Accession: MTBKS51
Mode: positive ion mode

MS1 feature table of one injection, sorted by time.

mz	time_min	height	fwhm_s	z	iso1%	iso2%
471.459	15.29	4.9e1	25	-	-	-
475.390	15.29	4.9e1	5	-	-	-
513.394	15.29	4.9e1	9	-	-	-
686.628	15.29	3.9e1	5	-	-	-
117.961	15.29	3.4e1	17	-	-	-
273.167	15.29	3.4e1	8	-	-	-
644.455	15.29	3.3e1	3	-	-	-
598.607	15.29	3.1e1	5	-	-	-
660.465	15.29	3.1e1	9	-	-	-
535.483	15.30	1.1e2	7	-	-	-
630.566	15.30	8.9e1	13	1	60	-
616.452	15.30	6.5e1	9	-	-	-
527.419	15.30	6.4e1	10	-	-	-
555.545	15.30	5.4e1	2	-	-	-
379.296	15.30	5.4e1	5	-	-	-
688.642	15.30	5.1e1	6	-	-	-
668.577	15.30	4.6e1	6	-	-	-
156.990	15.30	4.2e1	12	-	-	-
113.016	15.31	1.2e2	48	-	-	-
476.409	15.31	8.8e1	17	-	-	-
485.368	15.31	6.7e1	9	-	-	-
589.522	15.31	6.0e1	6	-	-	-
603.539	15.31	5.7e1	9	-	-	-
678.238	15.31	3.5e1	4	-	-	-
377.307	15.31	3.3e1	8	-	-	-
594.563	15.31	1.2e2	3	-	-	-
467.424	15.31	8.6e1	9	-	-	-
366.307	15.31	6.8e1	6	-	-	-
142.991	15.31	6.2e1	16	-	-	-
380.321	15.31	5.3e1	10	-	-	-
593.266	15.31	4.0e1	5	-	-	-
149.954	15.31	3.6e1	6	-	-	-
414.390	15.31	3.3e1	6	-	-	-
530.454	15.32	1.2e2	5	-	-	-
483.460	15.32	8.9e1	6	-	-	-
540.425	15.32	7.9e1	10	-	-	-
436.371	15.32	7.9e1	8	-	-	-
503.417	15.32	6.8e1	13	-	-	-
408.348	15.32	5.8e1	13	-	-	-
421.343	15.32	5.8e1	13	-	-	-
712.605	15.32	4.1e1	5	-	-	-
569.568	15.32	3.9e1	6	-	-	-
511.486	15.33	1.2e2	14	-	-	-
634.596	15.33	9.9e1	4	-	-	-
456.438	15.33	9.3e1	20	-	-	-
577.529	15.33	7.5e1	13	-	-	-
371.093	15.33	7.3e1	9	-	-	-
514.416	15.33	6.4e1	10	-	-	-
543.448	15.33	6.3e1	5	-	-	-
474.387	15.33	5.4e1	13	-	-	-
651.639	15.33	5.0e1	8	-	-	-
486.386	15.33	5.0e1	6	-	-	-
270.268	15.33	3.3e1	5	-	-	-
658.490	15.34	1.1e2	19	-	-	-
584.478	15.34	1.1e2	4	-	-	-
245.878	15.34	6.8e1	17	-	-	-
459.334	15.34	5.5e1	5	-	-	-
645.589	15.34	4.8e1	5	-	-	-
554.162	15.34	4.1e1	6	-	-	-
158.962	15.34	4.0e1	5	-	-	-
241.883	15.34	3.9e1	6	-	-	-
568.170	15.34	3.5e1	11	-	-	-
454.428	15.35	1.2e2	7	-	-	-
464.407	15.35	1.2e2	24	-	-	-
533.468	15.35	1.2e2	28	-	-	-
581.554	15.35	8.1e1	13	-	-	-
702.505	15.35	7.2e1	4	-	-	-
513.496	15.35	7.1e1	7	-	-	-
640.564	15.35	5.6e1	4	-	-	-
684.591	15.35	5.1e1	4	-	-	-
672.500	15.35	5.0e1	5	-	-	-
665.649	15.35	3.2e1	6	-	-	-
471.336	15.35	3.2e1	10	-	-	-
454.362	15.36	9.8e1	3	-	-	-
648.610	15.36	8.6e1	14	-	-	-
422.358	15.36	8.0e1	35	-	-	-
421.335	15.36	6.6e1	5	-	-	-
501.397	15.36	5.7e1	2	-	-	-
670.590	15.36	5.5e1	11	-	-	-
527.516	15.36	5.3e1	10	-	-	-
647.602	15.36	4.9e1	10	-	-	-
472.470	15.36	4.6e1	15	-	-	-
457.326	15.36	4.4e1	5	-	-	-
686.630	15.36	4.3e1	5	-	-	-
611.611	15.36	3.5e1	4	-	-	-
575.383	15.36	3.5e1	4	-	-	-
438.378	15.37	1.3e2	8	-	-	-
540.433	15.37	7.3e1	10	-	-	-
623.594	15.37	6.2e1	4	-	-	-
629.458	15.37	4.9e1	5	-	-	-
415.295	15.37	4.6e1	15	-	-	-
313.897	15.37	4.4e1	10	-	-	-
100.958	15.37	3.8e1	8	-	-	-
336.287	15.37	3.7e1	5	-	-	-
444.332	15.37	3.5e1	4	-	-	-
445.321	15.37	8.9e1	8	-	-	-
498.383	15.37	8.8e1	21	-	-	-
554.442	15.37	8.7e1	20	-	-	-
465.391	15.37	8.2e1	4	-	-	-
335.269	15.37	7.9e1	6	-	-	-
512.389	15.37	7.2e1	5	-	-	-
463.383	15.37	7.0e1	14	-	-	-
615.463	15.37	5.3e1	6	-	-	-
654.572	15.37	5.2e1	7	-	-	-
428.405	15.37	5.0e1	13	-	-	-
622.609	15.38	8.8e1	4	-	-	-
443.315	15.38	5.2e1	5	-	-	-
486.381	15.38	4.7e1	10	-	-	-
555.549	15.38	4.1e1	2	-	-	-
744.551	15.38	3.7e1	7	-	-	-
627.537	15.38	3.7e1	4	-	-	-
745.560	15.38	3.3e1	5	-	-	-
424.359	15.39	1.0e2	11	-	-	-
613.508	15.39	5.3e1	6	-	-	-
460.374	15.39	5.3e1	7	-	-	-
630.441	15.39	4.0e1	7	-	-	-
313.903	15.39	3.9e1	7	-	-	-
507.456	15.40	1.2e2	33	-	-	-
596.583	15.40	9.6e1	5	-	-	-
646.604	15.40	9.2e1	5	-	-	-
545.467	15.40	8.2e1	16	-	-	-
573.499	15.40	7.3e1	9	-	-	-
499.493	15.40	6.4e1	12	-	-	-
443.325	15.40	6.1e1	26	-	-	-
485.364	15.40	6.0e1	5	-	-	-
453.774	15.40	4.8e1	21	-	-	-
702.674	15.40	4.2e1	8	-	-	-
458.357	15.40	4.2e1	7	-	-	-
273.165	15.40	4.0e1	7	-	-	-
712.630	15.40	3.1e1	2	-	-	-
544.470	15.41	1.3e2	6	-	-	-
594.565	15.41	1.3e2	3	1	53	-
526.519	15.41	1.2e2	4	-	-	-
604.554	15.41	1.2e2	18	-	-	-
581.566	15.41	7.8e1	4	-	-	-
589.520	15.41	7.8e1	5	-	-	-
517.430	15.41	6.7e1	7	-	-	-
439.378	15.41	6.2e1	4	-	-	-
645.580	15.41	5.0e1	4	-	-	-
419.326	15.41	3.9e1	7	-	-	-
270.274	15.41	3.5e1	7	-	-	-
172.984	15.41	3.4e1	4	-	-	-
573.404	15.41	3.2e1	3	-	-	-
656.561	15.42	8.9e1	9	-	-	-
487.369	15.42	7.7e1	6	-	-	-
675.623	15.42	4.6e1	8	-	-	-
420.348	15.42	4.5e1	5	-	-	-
458.460	15.42	3.5e1	3	-	-	-
438.383	15.42	1.1e2	12	-	-	-
499.385	15.42	5.3e1	4	-	-	-
494.791	15.42	5.1e1	5	-	-	-
747.542	15.42	4.0e1	17	-	-	-
391.278	15.42	3.8e1	3	-	-	-
682.572	15.42	3.7e1	5	-	-	-
512.400	15.43	9.0e1	5	-	-	-
591.548	15.43	8.8e1	13	-	-	-
423.346	15.43	8.2e1	18	-	-	-
141.960	15.43	8.0e1	8	-	-	-
465.396	15.43	8.0e1	3	-	-	-
589.529	15.43	6.7e1	4	-	-	-
101.507	15.43	5.5e1	17	-	-	-
659.494	15.43	4.2e1	7	-	-	-
429.307	15.43	3.9e1	3	-	-	-
507.461	15.44	1.2e2	5	-	-	-
479.422	15.44	9.5e1	11	-	-	-
488.395	15.44	7.9e1	11	-	-	-
380.318	15.44	6.5e1	12	-	-	-
635.594	15.44	6.3e1	6	-	-	-
515.413	15.44	6.1e1	11	-	-	-
567.451	15.44	4.3e1	5	-	-	-
383.332	15.44	3.1e1	7	-	-	-
571.458	15.45	9.2e1	3	-	-	-
557.468	15.45	7.0e1	6	-	-	-
451.382	15.45	6.5e1	5	-	-	-
435.354	15.45	6.3e1	13	-	-	-
501.391	15.45	5.9e1	5	-	-	-
613.520	15.45	5.3e1	5	-	-	-
751.492	15.45	4.2e1	6	-	-	-
302.897	15.45	3.8e1	4	-	-	-
702.509	15.46	9.5e1	9	-	-	-
467.422	15.46	7.8e1	14	-	-	-
638.623	15.46	7.4e1	6	-	-	-
425.362	15.46	6.0e1	5	-	-	-
421.337	15.46	5.9e1	8	-	-	-
457.332	15.46	4.0e1	9	-	-	-
582.569	15.47	9.9e1	7	-	-	-
271.269	15.47	9.3e1	9	-	-	-
366.310	15.47	7.1e1	13	-	-	-
631.569	15.47	5.8e1	5	-	-	-
408.352	15.47	5.8e1	6	-	-	-
165.990	15.47	5.3e1	19	-	-	-
610.500	15.47	4.4e1	5	-	-	-
397.323	15.47	4.3e1	6	-	-	-
683.597	15.47	3.4e1	9	-	-	-
483.457	15.48	1.0e2	5	-	-	-
648.619	15.48	9.3e1	5	1	55	-
605.560	15.48	7.4e1	21	-	-	-
439.386	15.48	5.9e1	12	-	-	-
447.346	15.48	5.4e1	5	-	-	-
661.615	15.48	5.3e1	10	-	-	-
